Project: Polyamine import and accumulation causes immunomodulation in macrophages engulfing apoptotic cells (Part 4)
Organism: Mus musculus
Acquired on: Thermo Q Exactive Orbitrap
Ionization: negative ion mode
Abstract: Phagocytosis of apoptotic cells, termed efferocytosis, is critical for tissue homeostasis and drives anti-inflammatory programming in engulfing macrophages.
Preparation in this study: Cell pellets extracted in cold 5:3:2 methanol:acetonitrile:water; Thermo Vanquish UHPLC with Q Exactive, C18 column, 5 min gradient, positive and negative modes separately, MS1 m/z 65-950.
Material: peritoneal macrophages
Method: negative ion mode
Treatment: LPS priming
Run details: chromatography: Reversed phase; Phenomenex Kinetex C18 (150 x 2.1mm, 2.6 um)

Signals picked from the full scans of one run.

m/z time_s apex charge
303.765 226 1.2e6 -
136.862 226 9.1e5 -
127.896 226 8.9e5 -
312.731 226 7.8e5 -
314.728 226 6.1e5 -
188.971 226 5.8e5 -
247.843 226 4.6e5 -
227.793 226 4.6e5 -
310.733 226 4.3e5 -
180.956 226 3.9e5 -
218.827 226 3.6e5 -
234.975 226 2.2e5 -
180.922 226 2.1e5 -
201.025 226 2.0e5 -
182.954 226 1.8e5 -
223.797 226 3.3e6 -
221.800 226 2.1e6 -
147.945 226 1.2e6 -
236.879 226 8.2e5 -
194.905 226 8.2e5 -
238.877 226 7.0e5 -
301.767 226 7.0e5 -
294.799 226 7.0e5 -
305.763 226 6.7e5 -
149.943 226 5.4e5 -
292.801 226 5.2e5 -
178.873 226 4.7e5 -
180.871 226 3.9e5 -
119.033 226 3.8e5 -
89.940 226 3.1e5 -
130.930 226 3.0e5 -
296.798 226 2.8e5 -
103.955 226 2.7e5 -
171.957 226 2.1e5 -
91.938 226 1.5e5 -
203.868 227 5.0e6 1
169.833 227 2.5e6 -
167.836 227 1.7e6 -
96.959 227 1.4e6 -
118.923 227 1.3e6 -
171.830 227 1.2e6 -
207.865 227 9.6e5 -
173.828 227 2.1e5 -
206.959 227 1.7e5 -
114.935 227 2.0e7 1
122.968 227 1.7e6 -
160.867 227 1.6e6 -
158.870 227 1.5e6 -
158.911 227 1.0e6 -
160.910 227 9.6e5 -
162.865 227 4.7e5 -
278.870 227 2.1e5 -
276.874 227 7.0e5 -
155.000 227 6.7e5 -
164.888 227 2.1e5 -
72.992 227 1.5e5 -
98.970 228 3.0e5 -
238.911 228 2.3e5 -
162.892 228 8.2e5 -
160.891 228 5.8e5 -
159.893 228 5.5e5 -
156.894 228 5.0e5 -
164.894 228 3.2e5 -
161.893 228 3.1e5 -
158.892 228 2.9e5 -
83.023 230 3.2e6 -
106.040 231 5.3e6 -
92.024 231 1.7e6 -
96.968 231 1.4e6 -
78.957 231 2.2e5 -
239.077 231 2.0e5 -
134.893 231 8.9e6 -
136.890 231 3.1e6 -
83.023 232 3.4e6 -
65.013 232 1.2e6 -
134.893 232 9.5e6 -
194.905 232 1.2e6 -
132.899 232 5.0e5 -
195.905 232 1.8e5 1
135.893 233 1.1e6 1
145.051 233 3.5e5 -
176.935 233 3.3e5 -
106.040 233 5.6e6 -
92.024 233 1.8e6 1
124.050 233 7.8e5 -
107.035 233 5.8e5 1
116.932 234 1.3e6 -
131.035 234 1.8e5 -
116.927 235 8.9e6 -
134.893 235 8.2e6 -
136.890 235 2.8e6 -
105.044 235 3.7e5 1
294.831 236 4.3e5 -
134.893 237 8.0e6 -
106.040 237 5.3e6 -
94.979 237 1.5e6 -
82.028 237 1.3e6 1
115.005 237 2.6e5 -
82.028 238 1.2e6 1
83.023 239 3.7e6 -
91.029 239 1.7e6 -
106.039 241 4.9e6 -
83.023 241 3.6e6 -
109.039 241 2.0e6 1
123.055 241 5.3e5 -
216.853 241 5.8e5 -
83.023 243 3.7e6 -
109.039 243 1.9e6 -
121.039 243 1.6e5 1
83.023 244 3.9e6 -
83.024 245 3.5e6 -
91.029 245 1.6e6 -
82.028 245 1.1e6 -
86.023 248 8.2e5 -
83.023 248 3.8e6 -
103.013 248 1.4e6 -
68.013 248 9.5e5 -
92.024 248 9.7e5 -
82.028 249 9.9e5 -
83.023 251 3.2e6 -
68.013 251 9.3e5 -
82.028 252 8.2e5 -
68.013 255 7.7e5 -
83.023 257 2.6e6 -
112.984 257 2.6e6 -
103.013 257 1.4e6 -
115.050 257 3.3e5 -
83.023 260 2.3e6 -
112.984 260 2.3e6 -
83.024 261 2.1e6 -
103.013 262 1.4e6 -
86.023 264 6.2e5 -
83.024 265 2.3e6 -
94.979 265 1.1e6 -
68.013 265 6.9e5 -
83.023 266 2.2e6 -
94.979 267 1.1e6 -
83.024 268 2.0e6 -
112.984 269 2.1e6 -
83.023 269 2.2e6 -
103.013 276 1.5e6 -
83.023 277 2.1e6 -
68.013 277 6.4e5 -
83.023 279 2.1e6 -
112.984 280 1.9e6 -
83.023 282 1.9e6 -
86.023 283 5.9e5 -
83.023 287 1.9e6 -
83.023 288 2.1e6 -
94.979 288 9.7e5 -
94.979 291 9.8e5 -
86.023 291 6.1e5 -
68.013 291 6.0e5 -
68.013 293 5.8e5 -
68.013 294 5.4e5 -
83.023 297 2.0e6 -
86.023 297 6.0e5 -
68.013 297 5.9e5 -
103.013 298 1.3e6 -
